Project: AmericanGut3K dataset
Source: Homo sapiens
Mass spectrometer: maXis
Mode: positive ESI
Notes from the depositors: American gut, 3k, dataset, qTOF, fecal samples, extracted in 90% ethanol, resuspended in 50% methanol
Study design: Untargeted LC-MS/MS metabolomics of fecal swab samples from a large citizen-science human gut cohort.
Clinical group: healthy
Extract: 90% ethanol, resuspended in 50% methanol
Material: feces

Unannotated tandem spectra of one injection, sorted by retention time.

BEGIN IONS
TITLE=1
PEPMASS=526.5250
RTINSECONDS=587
508.506 100
270.279 88
509.515 47
523.599 47
256.265 39
252.261 38
523.445 34
524.834 29
524.324 23
133.082 22
288.288 21
95.085 18
327.198 15
485.363 15
168.022 14
491.494 14
510.528 14
81.028 14
226.257 14
299.076 14
359.010 14
523.281 14
END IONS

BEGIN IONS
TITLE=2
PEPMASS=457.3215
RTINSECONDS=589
455.327 100
158.955 51
226.950 43
403.250 43
455.395 38
254.042 37
270.241 37
82.942 35
200.135 33
184.888 30
159.114 29
END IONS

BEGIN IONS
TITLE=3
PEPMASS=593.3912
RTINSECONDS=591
593.397 100
591.371 19
590.445 13
479.334 12
590.341 11
258.874 10
224.985 10
199.132 9
590.383 9
339.309 8
430.368 8
310.314 8
590.928 8
367.240 8
327.339 7
85.096 7
309.321 6
151.094 6
END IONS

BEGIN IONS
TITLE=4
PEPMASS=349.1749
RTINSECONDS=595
347.163 100
347.133 43
209.102 39
259.118 37
237.141 36
347.103 32
338.985 29
END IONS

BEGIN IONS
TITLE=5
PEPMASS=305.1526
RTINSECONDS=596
305.156 100
91.052 16
303.143 8
167.008 6
107.051 5
212.236 5
91.037 4
227.131 4
158.958 4
END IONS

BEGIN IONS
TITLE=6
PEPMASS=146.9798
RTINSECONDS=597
123.963 100
146.976 31
87.021 12
104.041 10
122.967 10
END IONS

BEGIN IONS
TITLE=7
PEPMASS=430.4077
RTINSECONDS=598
430.403 100
226.951 22
428.357 17
165.093 15
428.300 15
90.976 14
149.095 9
151.146 9
201.164 9
411.354 9
304.975 8
82.944 8
109.099 8
383.933 8
338.342 8
317.219 7
189.162 6
163.147 6
415.278 5
166.088 5
177.118 5
279.224 5
END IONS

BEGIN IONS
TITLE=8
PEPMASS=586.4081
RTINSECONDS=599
586.412 100
583.380 20
583.468 15
557.731 12
143.078 11
584.448 11
529.443 10
283.266 9
564.569 9
544.344 8
403.206 8
81.027 7
418.997 7
461.171 7
547.102 6
175.136 6
582.907 6
196.208 5
417.296 5
END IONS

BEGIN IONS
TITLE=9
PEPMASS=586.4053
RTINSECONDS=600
586.405 100
583.394 7
227.201 7
352.883 6
382.925 5
175.109 5
218.918 4
479.340 4
422.077 4
127.148 4
582.868 3
207.095 3
220.945 3
363.264 3
421.018 3
584.374 3
283.260 3
569.494 3
583.484 3
584.454 3
90.976 3
210.883 3
END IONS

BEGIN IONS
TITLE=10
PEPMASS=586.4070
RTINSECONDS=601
586.405 100
584.393 10
583.893 6
531.507 5
541.376 4
363.908 4
111.086 4
359.231 4
554.397 4
582.885 3
304.234 3
226.951 3
327.197 3
583.479 3
87.043 3
219.210 3
341.226 3
518.263 3
527.396 3
584.511 3
230.036 3
519.910 3
END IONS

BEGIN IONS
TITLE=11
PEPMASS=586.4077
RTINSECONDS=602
586.408 100
510.758 10
582.874 9
427.247 7
479.344 7
584.490 7
406.386 6
583.909 6
268.260 6
443.386 6
584.416 6
80.947 5
411.961 5
514.315 5
124.085 5
584.578 5
268.923 5
383.293 5
527.371 4
351.955 4
241.932 4
456.001 4
END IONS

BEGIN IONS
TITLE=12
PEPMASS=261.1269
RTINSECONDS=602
261.131 100
147.924 9
220.164 8
201.064 7
202.094 7
164.094 6
188.090 6
222.101 6
237.014 6
166.095 5
147.115 5
220.085 5
126.026 4
END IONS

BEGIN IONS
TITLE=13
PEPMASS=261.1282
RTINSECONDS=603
261.131 100
90.974 10
124.077 6
179.135 6
126.025 5
259.111 4
END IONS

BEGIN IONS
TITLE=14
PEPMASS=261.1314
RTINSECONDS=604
261.131 100
90.976 11
201.111 5
176.092 4
245.152 4
126.024 3
END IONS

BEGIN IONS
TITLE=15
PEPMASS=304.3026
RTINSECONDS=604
304.300 100
212.233 49
91.051 26
168.037 23
190.019 21
104.009 13
139.980 13
245.052 12
151.018 10
212.212 9
167.074 9
168.996 9
176.018 8
213.242 7
137.057 6
302.298 6
END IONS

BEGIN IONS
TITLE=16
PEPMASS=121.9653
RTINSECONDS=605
121.964 100
83.060 8
103.952 8
106.045 8
END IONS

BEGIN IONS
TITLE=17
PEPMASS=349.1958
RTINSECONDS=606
101.066 100
211.131 79
347.175 73
174.134 61
309.084 61
87.974 58
319.140 58
END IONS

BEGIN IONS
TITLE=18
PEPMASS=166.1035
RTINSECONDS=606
124.085 100
125.085 9
83.059 8
148.087 7
149.092 6
108.042 5
123.087 5
136.048 5
84.041 4
END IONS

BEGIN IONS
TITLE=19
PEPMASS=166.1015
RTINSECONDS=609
124.084 100
125.082 11
84.044 4
123.090 3
136.098 3
81.040 3
149.094 3
83.060 2
149.072 2
END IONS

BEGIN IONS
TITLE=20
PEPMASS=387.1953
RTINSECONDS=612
387.195 100
385.260 21
385.212 14
177.090 13
251.010 9
133.082 9
184.888 9
298.991 8
329.061 7
144.990 7
218.921 6
238.155 5
341.185 5
342.205 5
END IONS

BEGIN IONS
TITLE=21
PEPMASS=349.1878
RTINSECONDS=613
277.932 100
241.067 83
249.155 70
109.099 50
222.977 47
147.050 45
END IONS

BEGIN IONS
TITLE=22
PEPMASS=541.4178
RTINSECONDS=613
541.423 100
287.200 14
336.977 14
538.440 12
231.115 10
409.719 10
523.235 9
269.987 9
200.961 8
298.289 8
284.282 8
539.312 8
292.022 7
522.558 7
539.212 7
216.913 7
226.946 7
273.178 7
282.988 6
311.282 6
472.963 6
487.344 6
END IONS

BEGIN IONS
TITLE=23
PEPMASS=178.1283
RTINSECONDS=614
149.100 100
END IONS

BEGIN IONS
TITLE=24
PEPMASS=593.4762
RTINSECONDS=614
593.482 100
591.409 13
555.431 12
590.399 12
557.991 11
236.016 10
310.305 10
175.132 9
242.185 9
359.750 9
148.006 9
591.694 7
388.847 6
531.450 6
574.543 6
252.124 6
298.968 5
377.224 5
506.239 5
590.473 5
90.977 5
533.312 4
END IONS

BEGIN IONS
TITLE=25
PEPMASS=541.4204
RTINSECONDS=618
541.419 100
287.196 49
311.139 10
311.310 8
288.217 7
332.998 7
498.980 6
284.296 6
291.081 5
227.208 5
199.100 5
538.336 5
226.951 4
87.038 4
120.981 4
273.176 4
81.031 4
251.885 4
296.257 4
339.099 4
212.035 4
281.299 4
END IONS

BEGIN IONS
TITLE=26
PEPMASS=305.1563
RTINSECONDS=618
305.154 100
212.236 18
91.052 13
191.013 8
104.005 6
286.126 6
168.033 5
172.987 5
290.187 4
215.990 4
257.996 4
190.022 4
219.172 4
275.139 3
303.134 3
END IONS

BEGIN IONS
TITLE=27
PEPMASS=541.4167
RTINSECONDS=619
541.421 100
287.195 71
288.205 23
299.194 13
538.521 7
233.024 6
325.995 5
282.276 5
284.265 5
302.287 4
300.309 4
273.180 3
499.355 3
267.711 3
539.214 3
87.975 3
151.148 3
277.086 3
496.382 3
111.091 3
265.268 3
289.198 3
END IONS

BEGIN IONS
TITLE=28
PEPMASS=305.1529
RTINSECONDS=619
305.156 100
212.236 16
190.015 11
303.141 10
264.109 8
168.025 8
236.125 6
258.007 5
247.090 5
104.005 5
101.064 4
END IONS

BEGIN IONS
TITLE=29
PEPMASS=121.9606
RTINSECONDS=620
121.963 100
94.064 10
END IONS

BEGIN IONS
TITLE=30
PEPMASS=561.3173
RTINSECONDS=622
559.376 100
559.517 66
561.326 56
471.324 13
124.077 13
558.327 13
559.469 12
330.845 11
515.321 10
219.038 9
559.802 9
310.309 8
558.396 8
559.267 8
559.234 7
311.181 7
516.933 6
282.276 6
END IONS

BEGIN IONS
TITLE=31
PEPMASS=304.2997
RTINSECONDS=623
304.296 100
190.022 57
302.298 31
87.975 22
107.966 20
246.093 18
213.233 16
84.079 13
91.047 12
212.234 10
END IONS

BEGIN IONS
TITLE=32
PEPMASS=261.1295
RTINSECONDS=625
261.130 100
90.974 10
126.024 5
163.095 5
140.064 4
175.101 3
177.133 3
END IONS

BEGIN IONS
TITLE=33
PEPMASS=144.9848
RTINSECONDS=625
121.964 100
131.960 24
122.968 2
123.959 1
END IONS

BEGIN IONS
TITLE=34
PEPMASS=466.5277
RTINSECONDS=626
147.012 100
342.976 80
463.273 80
168.036 77
322.134 57
407.234 57
421.338 57
405.307 54
234.026 51
400.043 49
464.220 49
END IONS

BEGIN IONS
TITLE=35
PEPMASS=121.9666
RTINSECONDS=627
121.966 100
98.949 18
END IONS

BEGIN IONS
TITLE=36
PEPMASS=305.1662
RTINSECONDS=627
303.141 100
212.235 85
303.297 46
91.050 32
190.026 29
236.986 28
104.005 26
216.131 26
168.036 25
169.027 25
191.002 25
215.009 25
87.976 23
258.001 23
105.007 22
END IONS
